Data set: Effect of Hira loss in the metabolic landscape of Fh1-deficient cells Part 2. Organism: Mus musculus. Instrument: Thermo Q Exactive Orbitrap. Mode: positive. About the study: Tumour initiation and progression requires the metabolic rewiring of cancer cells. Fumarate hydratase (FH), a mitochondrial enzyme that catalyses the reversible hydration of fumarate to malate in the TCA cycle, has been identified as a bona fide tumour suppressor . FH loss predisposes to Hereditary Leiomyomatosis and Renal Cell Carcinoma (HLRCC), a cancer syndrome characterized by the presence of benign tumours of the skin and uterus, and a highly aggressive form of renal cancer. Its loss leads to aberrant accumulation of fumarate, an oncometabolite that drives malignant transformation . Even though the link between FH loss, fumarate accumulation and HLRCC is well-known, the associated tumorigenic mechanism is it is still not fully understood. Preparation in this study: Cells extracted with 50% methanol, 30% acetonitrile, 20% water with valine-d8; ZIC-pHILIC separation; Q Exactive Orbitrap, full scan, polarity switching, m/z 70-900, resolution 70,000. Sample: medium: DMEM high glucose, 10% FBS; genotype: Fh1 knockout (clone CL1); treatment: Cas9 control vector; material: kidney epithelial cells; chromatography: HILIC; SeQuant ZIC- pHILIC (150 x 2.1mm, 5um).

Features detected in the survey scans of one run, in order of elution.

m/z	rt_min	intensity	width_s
526.431	7.41	1.1e5	7
88.076	7.43	4.8e5	20
212.062	7.43	4.1e5	22
174.033	7.43	3.8e5	42
212.112	7.43	2.3e5	17
154.086	7.43	1.5e5	41
95.049	7.45	4.6e5	10
204.087	7.45	4.5e5	20
127.039	7.45	4.1e5	22
365.207	7.45	3.1e5	60
88.112	7.45	2.7e5	25
300.201	7.45	1.8e5	11
188.070	7.45	1.5e5	10
126.091	7.45	1.4e5	29
550.193	7.45	1.4e5	11
404.236	7.47	2.6e5	46
162.105	7.47	1.7e5	21
251.054	7.47	1.4e5	7
210.170	7.47	1.2e5	10
254.994	7.47	1.1e5	48
214.099	7.49	1.1e6	54
79.021	7.49	8.2e5	12
393.169	7.49	8.2e5	26
102.091	7.49	5.7e5	274
276.196	7.49	4.6e5	80
182.066	7.49	4.2e5	10
212.077	7.49	3.9e5	10
85.028	7.49	3.3e5	20
182.097	7.49	2.6e5	22
163.060	7.49	2.2e5	21
136.081	7.49	2.0e5	16
165.061	7.49	1.9e5	11
162.119	7.49	1.8e5	24
305.159	7.49	1.7e5	42
229.126	7.49	1.3e5	9
194.098	7.49	1.2e5	15
182.073	7.51	9.9e5	15
98.984	7.51	7.7e5	11
145.049	7.51	7.6e5	21
182.070	7.51	3.4e5	15
193.134	7.51	3.0e5	66
182.014	7.51	2.9e5	17
109.065	7.51	2.3e5	28
108.081	7.51	1.9e5	7
200.172	7.51	1.8e5	92
521.336	7.51	1.5e5	12
186.076	7.51	1.2e5	12
198.097	7.53	6.5e5	21
148.047	7.53	4.9e5	30
437.133	7.53	3.9e5	25
148.043	7.53	1.5e5	16
363.155	7.55	3.1e5	21
217.107	7.55	2.5e5	83
84.064	7.55	1.8e5	18
482.405	7.55	1.4e5	6
183.101	7.55	1.4e5	53
167.107	7.55	1.2e5	5
570.457	7.55	1.2e5	10
248.124	7.57	3.7e5	41
347.170	7.57	3.7e5	44
158.081	7.57	3.6e5	51
224.111	7.57	2.6e5	23
165.047	7.57	2.0e5	19
136.070	7.57	1.8e5	4
162.105	7.57	1.5e5	9
259.154	7.57	1.4e5	16
118.065	7.59	1.2e6	16
91.054	7.59	1.1e6	16
183.078	7.59	8.6e5	32
212.063	7.59	3.2e5	16
184.073	7.59	2.1e5	36
148.097	7.59	1.7e5	22
438.378	7.59	1.5e5	9
361.222	7.59	1.4e5	22
369.213	7.59	1.3e5	20
109.076	7.59	1.3e5	6
177.102	7.59	1.2e5	9
199.180	7.59	1.2e5	16
136.081	7.62	2.6e5	13
165.062	7.62	2.5e5	14
161.092	7.62	2.0e5	26
287.149	7.62	1.7e5	40
204.063	7.64	7.0e5	30
229.118	7.64	2.3e5	36
433.283	7.64	1.4e5	7
226.045	7.66	1.3e6	29
95.049	7.66	8.4e5	24
137.060	7.66	4.6e5	29
429.101	7.66	2.1e5	13
237.169	7.66	1.8e5	15
384.221	7.66	1.7e5	60
212.070	7.66	1.2e5	19
91.054	7.68	1.1e6	8
206.081	7.68	3.9e5	36
182.068	7.68	3.7e5	10
212.078	7.68	2.5e5	11
107.049	7.68	2.1e5	19
268.104	7.68	1.7e5	28
222.170	7.68	1.4e5	6
212.057	7.68	1.4e5	11
385.137	7.68	1.4e5	6
182.073	7.70	1.3e6	25
182.053	7.70	5.2e5	5
182.105	7.70	4.7e5	17
182.108	7.70	3.9e5	13
103.054	7.70	3.1e5	28
182.065	7.70	2.6e5	9
142.086	7.70	2.3e5	55
212.132	7.70	2.2e5	19
212.008	7.70	1.8e5	20
122.096	7.70	1.5e5	13
176.989	7.70	1.2e5	14
118.065	7.72	1.1e6	15
79.021	7.72	8.6e5	9
121.065	7.72	7.0e5	31
164.071	7.72	4.6e5	33
182.056	7.72	4.1e5	15
182.149	7.72	4.0e5	18
212.180	7.72	2.6e5	10
182.011	7.72	2.3e5	8
160.076	7.72	1.6e5	6
505.221	7.72	1.4e5	9
267.071	7.72	1.3e5	10
132.081	7.72	1.2e5	14
98.984	7.74	8.2e5	25
160.133	7.74	7.8e5	25
184.088	7.74	4.0e5	30
227.048	7.74	1.6e5	11
422.184	7.74	1.5e5	16
142.948	7.74	1.5e5	14
182.015	7.76	2.7e5	28
182.111	7.76	2.1e5	6
308.091	7.76	2.1e5	55
182.062	7.76	1.6e5	29
182.090	7.78	7.5e5	11
182.074	7.80	8.6e5	8
182.093	7.80	3.6e5	16
79.021	7.82	7.5e5	13
87.044	7.82	3.9e5	13
212.103	7.85	4.1e5	25
144.102	7.85	3.7e5	28
212.112	7.85	2.7e5	28
138.066	7.85	1.8e5	13
157.170	7.85	1.5e5	10
182.094	7.91	1.3e5	8
182.150	7.91	1.2e5	10
167.048	7.95	1.3e6	9
104.071	7.95	1.1e6	24
212.074	7.99	1.2e5	21
79.021	8.01	6.4e5	5
79.228	8.03	3.6e5	29
438.379	8.03	1.2e5	13
178.123	8.08	1.2e5	13
88.076	8.10	2.0e5	20
129.055	8.12	4.0e5	10
111.044	8.14	1.7e5	24
200.113	8.14	1.3e5	20
205.068	8.14	1.3e5	28
79.007	8.18	4.1e5	21
165.076	8.20	3.5e5	24
184.089	8.20	1.2e5	13
129.055	8.22	4.0e5	15
147.065	8.22	2.6e5	21
313.545	8.22	1.2e5	26
337.051	8.24	1.6e5	26
79.007	8.29	4.4e5	8
79.006	8.29	3.1e5	6
341.044	8.29	1.8e5	28
666.054	8.29	1.5e5	33
117.066	8.31	4.9e5	5
79.451	8.31	4.4e5	38
79.450	8.31	3.1e5	24
394.048	8.31	1.6e5	23
608.059	8.33	3.7e5	33
450.048	8.35	9.3e5	45
289.041	8.35	3.0e5	44
739.566	8.35	1.5e5	20
232.043	8.35	1.5e5	38
212.124	8.35	1.3e5	10
179.040	8.37	9.5e5	42
130.050	8.37	4.6e5	24
79.228	8.37	4.5e5	36
714.565	8.37	2.3e5	18
131.081	8.37	1.7e5	20
283.050	8.39	8.2e5	42
445.054	8.39	4.5e5	34
873.074	8.39	3.5e5	29
874.073	8.39	3.3e5	26
723.051	8.39	3.2e5	40
500.054	8.39	2.9e5	37
452.045	8.39	2.5e5	38
551.561	8.39	1.6e5	21
654.071	8.39	1.6e5	35
364.552	8.39	1.4e5	38
579.558	8.39	1.4e5	13
658.066	8.41	9.2e5	47
287.044	8.41	9.0e5	39
389.056	8.41	5.8e5	43
656.069	8.41	4.9e5	44
664.057	8.41	4.0e5	43
